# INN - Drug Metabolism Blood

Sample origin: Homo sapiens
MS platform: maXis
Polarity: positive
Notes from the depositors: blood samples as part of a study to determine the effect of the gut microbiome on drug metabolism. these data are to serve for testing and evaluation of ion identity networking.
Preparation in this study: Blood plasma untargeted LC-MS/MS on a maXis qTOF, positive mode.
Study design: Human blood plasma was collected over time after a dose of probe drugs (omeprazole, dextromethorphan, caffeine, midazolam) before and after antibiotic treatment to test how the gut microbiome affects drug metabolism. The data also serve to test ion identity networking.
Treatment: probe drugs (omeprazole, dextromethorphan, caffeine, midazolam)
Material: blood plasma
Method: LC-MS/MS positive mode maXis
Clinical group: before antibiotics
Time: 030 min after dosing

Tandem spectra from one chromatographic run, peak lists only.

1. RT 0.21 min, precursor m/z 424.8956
{"mz": [96.921, 98.917, 106.951, 112.897, 174.940, 199.989, 218.921, 222.860, 228.030, 232.895, 242.918, 246.951, 288.921, 290.925, 312.858, 337.041, 381.025, 382.030], "intensity": [13, 9, 6, 10, 4, 8, 8, 7, 8, 19, 6, 5, 22, 4, 5, 5, 100, 10]}

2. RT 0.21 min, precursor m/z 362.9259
{"mz": [90.977, 96.921, 112.894, 135.001, 141.073, 158.965, 180.003, 182.077, 184.093, 185.098, 200.010, 226.951, 234.892, 240.970, 248.895, 294.868, 332.994, 361.030], "intensity": [10, 28, 12, 10, 14, 41, 9, 18, 100, 10, 14, 29, 9, 29, 10, 11, 10, 13]}

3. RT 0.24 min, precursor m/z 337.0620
{"mz": [132.003, 138.053, 146.020, 160.035, 175.045, 178.011, 203.051, 203.078, 204.025, 217.057, 221.080, 233.051, 235.071, 247.067, 261.045, 279.057, 293.071, 337.062], "intensity": [3, 2, 1, 2, 2, 2, 1, 3, 11, 2, 1, 3, 1, 4, 1, 9, 2, 100]}

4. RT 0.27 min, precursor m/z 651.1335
{"mz": [269.047, 315.081, 316.083, 359.045, 360.047, 403.008, 651.134], "intensity": [8, 100, 12, 56, 8, 3, 23]}

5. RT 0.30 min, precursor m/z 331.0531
{"mz": [164.023, 166.034, 174.047, 181.066, 183.048, 199.090, 217.088, 225.058, 226.056, 229.014, 243.066, 244.072, 261.076, 269.045, 287.059, 305.020, 305.069, 331.052], "intensity": [4, 3, 3, 3, 4, 3, 4, 15, 6, 3, 5, 4, 4, 9, 9, 2, 22, 100]}

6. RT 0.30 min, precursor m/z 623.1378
{"mz": [225.054, 287.055, 305.065, 331.050, 332.055, 337.064, 349.057, 455.991, 477.990, 540.006, 558.026, 623.137], "intensity": [8, 10, 4, 100, 13, 9, 9, 4, 4, 6, 4, 34]}

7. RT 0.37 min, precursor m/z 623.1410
{"mz": [167.938, 269.046, 274.933, 287.056, 289.944, 305.066, 311.948, 331.046, 331.952, 332.042, 349.050, 413.977, 475.996, 477.990, 540.004, 541.013, 558.017, 623.138], "intensity": [5, 8, 6, 12, 4, 5, 4, 100, 5, 11, 8, 6, 6, 8, 22, 5, 9, 41]}

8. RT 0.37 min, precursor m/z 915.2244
{"mz": [225.056, 287.055, 293.096, 315.080, 331.048, 332.054, 333.046, 337.063, 349.054, 623.134, 624.141, 625.138, 629.151], "intensity": [5, 7, 9, 10, 71, 9, 3, 13, 6, 100, 31, 8, 3]}

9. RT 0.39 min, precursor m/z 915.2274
{"mz": [287.055, 293.097, 315.078, 331.048, 332.052, 333.059, 337.060, 349.052, 623.137, 624.086, 624.141, 625.138, 627.139, 629.153], "intensity": [10, 6, 8, 81, 12, 6, 7, 4, 100, 3, 31, 7, 4, 10]}

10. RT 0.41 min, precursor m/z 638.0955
{"mz": [132.061, 160.061, 161.064, 247.087, 293.042, 293.099, 293.752, 294.102, 315.078, 317.079, 345.021, 347.158, 349.014, 351.008, 359.048, 562.030], "intensity": [7, 36, 4, 4, 5, 100, 3, 18, 3, 5, 6, 4, 4, 4, 7, 4]}

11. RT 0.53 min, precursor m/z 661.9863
{"mz": [147.110, 223.961, 254.063, 315.079, 316.084, 319.163, 322.988, 368.989, 375.017, 381.020, 397.006, 405.951, 480.914, 547.046, 562.831, 618.067, 622.024, 659.992], "intensity": [11, 11, 9, 100, 18, 7, 9, 26, 12, 10, 10, 9, 9, 8, 10, 8, 64, 9]}

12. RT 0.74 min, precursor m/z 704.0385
{"mz": [173.047, 294.889, 392.842, 423.876, 481.862, 603.085, 644.017, 644.724, 645.015, 646.018, 685.954], "intensity": [6, 9, 8, 7, 9, 12, 100, 7, 35, 7, 5]}

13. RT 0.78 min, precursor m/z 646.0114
{"mz": [268.844, 290.941, 337.102, 353.040, 367.842, 381.020, 460.872, 476.813, 535.904, 538.760, 548.953, 578.896, 584.696, 607.721, 643.809, 644.011, 644.141, 646.008], "intensity": [6, 4, 4, 6, 4, 5, 4, 5, 10, 6, 5, 6, 4, 4, 5, 100, 4, 10]}

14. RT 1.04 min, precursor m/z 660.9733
{"mz": [135.002, 176.041, 177.014, 226.947, 315.083, 402.024, 416.872, 517.881, 524.911, 525.380, 549.804, 556.837, 561.513, 562.846, 589.383, 602.270, 622.030, 634.718], "intensity": [55, 57, 57, 100, 97, 62, 65, 62, 62, 65, 57, 74, 58, 57, 55, 58, 88, 58]}

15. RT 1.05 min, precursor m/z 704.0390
{"mz": [444.945, 472.926, 510.689, 520.820, 521.649, 526.974, 533.775, 545.928, 553.768, 553.807, 570.772, 578.915, 596.220, 643.914, 644.006, 644.865, 645.018, 646.022], "intensity": [6, 4, 5, 9, 8, 5, 9, 7, 12, 7, 8, 6, 13, 6, 100, 9, 15, 5]}

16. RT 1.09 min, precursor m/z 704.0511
{"mz": [420.943, 504.937, 534.399, 615.775, 620.948, 643.936, 644.009, 645.018, 645.069, 646.018, 662.046], "intensity": [4, 4, 5, 3, 3, 6, 100, 15, 4, 5, 5]}

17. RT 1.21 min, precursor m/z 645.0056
{"mz": [306.851, 388.031, 402.878, 477.003, 500.856, 520.368, 546.891, 577.332, 625.891, 643.396], "intensity": [64, 100, 72, 90, 59, 95, 67, 49, 59, 67]}

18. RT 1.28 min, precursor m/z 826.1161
{"mz": [140.067, 188.071, 205.017, 205.099, 390.978, 415.982, 527.918, 532.915, 540.040, 621.923, 622.032, 623.032, 624.027, 628.723, 643.976, 644.021, 688.844, 723.232], "intensity": [8, 32, 7, 35, 7, 6, 8, 7, 10, 10, 100, 20, 9, 8, 13, 9, 8, 7]}

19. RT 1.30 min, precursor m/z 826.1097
{"mz": [82.949, 168.220, 188.069, 205.101, 207.105, 249.053, 336.810, 475.984, 540.003, 622.030, 623.031, 624.034, 656.969, 712.507, 728.723, 781.469, 781.979, 810.780], "intensity": [14, 10, 27, 67, 10, 11, 11, 10, 10, 100, 47, 9, 10, 10, 8, 9, 11, 9]}

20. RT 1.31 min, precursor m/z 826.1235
{"mz": [188.078, 205.099, 225.932, 250.066, 305.254, 331.048, 412.937, 488.741, 502.803, 619.824, 622.030, 623.044, 644.012, 658.883, 700.193, 701.981, 756.951, 776.978], "intensity": [8, 20, 7, 4, 4, 5, 5, 6, 5, 5, 100, 18, 5, 5, 7, 4, 4, 5]}

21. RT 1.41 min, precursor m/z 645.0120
{"mz": [83.022, 115.036, 227.047, 249.067, 344.991, 390.889, 408.852, 418.786, 424.959, 514.385, 523.589, 545.075, 558.917, 575.081, 577.989, 598.856, 607.581, 622.081], "intensity": [67, 78, 73, 62, 44, 78, 100, 58, 96, 69, 60, 51, 60, 40, 42, 36, 69, 49]}

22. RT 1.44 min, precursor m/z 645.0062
{"mz": [249.062, 400.808, 412.940, 509.965, 645.001], "intensity": [65, 40, 32, 45, 100]}

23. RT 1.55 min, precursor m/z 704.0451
{"mz": [136.034, 175.029, 342.752, 374.831, 526.802, 612.250, 612.923, 619.268, 636.915, 643.897, 644.012, 645.017, 646.005, 647.029, 659.980], "intensity": [6, 6, 5, 8, 5, 4, 11, 5, 6, 4, 100, 27, 10, 5, 4]}

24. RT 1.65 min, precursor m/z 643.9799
{"mz": [132.990, 175.037, 260.940, 290.018, 387.069, 395.074, 403.852, 482.794, 490.024, 493.003, 498.951, 544.823, 592.917, 605.919, 608.931, 624.798], "intensity": [49, 58, 77, 65, 44, 74, 44, 67, 72, 77, 51, 100, 51, 60, 56, 93]}

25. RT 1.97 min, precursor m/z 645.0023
{"mz": [328.827, 369.059, 372.978, 394.792, 402.684, 410.908, 526.742, 538.748, 628.677], "intensity": [53, 100, 87, 57, 83, 87, 100, 67, 97]}

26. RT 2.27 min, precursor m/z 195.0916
{"mz": [135.047, 189.007, 195.088], "intensity": [7, 5, 100]}

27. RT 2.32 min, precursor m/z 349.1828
{"mz": [102.091, 152.946, 187.055, 287.021, 295.130, 346.998, 349.185], "intensity": [11, 5, 8, 6, 17, 10, 100]}

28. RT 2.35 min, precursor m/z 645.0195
{"mz": [83.021, 376.813, 393.853, 432.863, 447.111, 475.113, 515.491, 566.925, 573.890, 579.947, 607.999, 645.023], "intensity": [54, 47, 58, 40, 40, 39, 74, 56, 42, 70, 44, 100]}

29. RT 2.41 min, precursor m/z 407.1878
{"mz": [86.096, 133.098, 187.113, 253.064, 266.911, 271.972, 275.130, 292.946, 308.962, 320.118, 349.186, 365.983, 370.149, 393.980, 395.235, 401.301, 405.265, 407.192], "intensity": [10, 9, 9, 10, 8, 8, 6, 7, 5, 6, 14, 7, 8, 7, 8, 6, 12, 100]}

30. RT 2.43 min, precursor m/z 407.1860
{"mz": [80.947, 86.095, 88.887, 129.103, 130.062, 140.068, 200.965, 239.111, 271.027, 288.198, 314.991, 346.936, 348.891, 349.974, 387.020, 398.948, 401.208, 405.261], "intensity": [66, 52, 32, 45, 30, 75, 48, 30, 55, 100, 60, 36, 31, 35, 52, 38, 32, 55]}
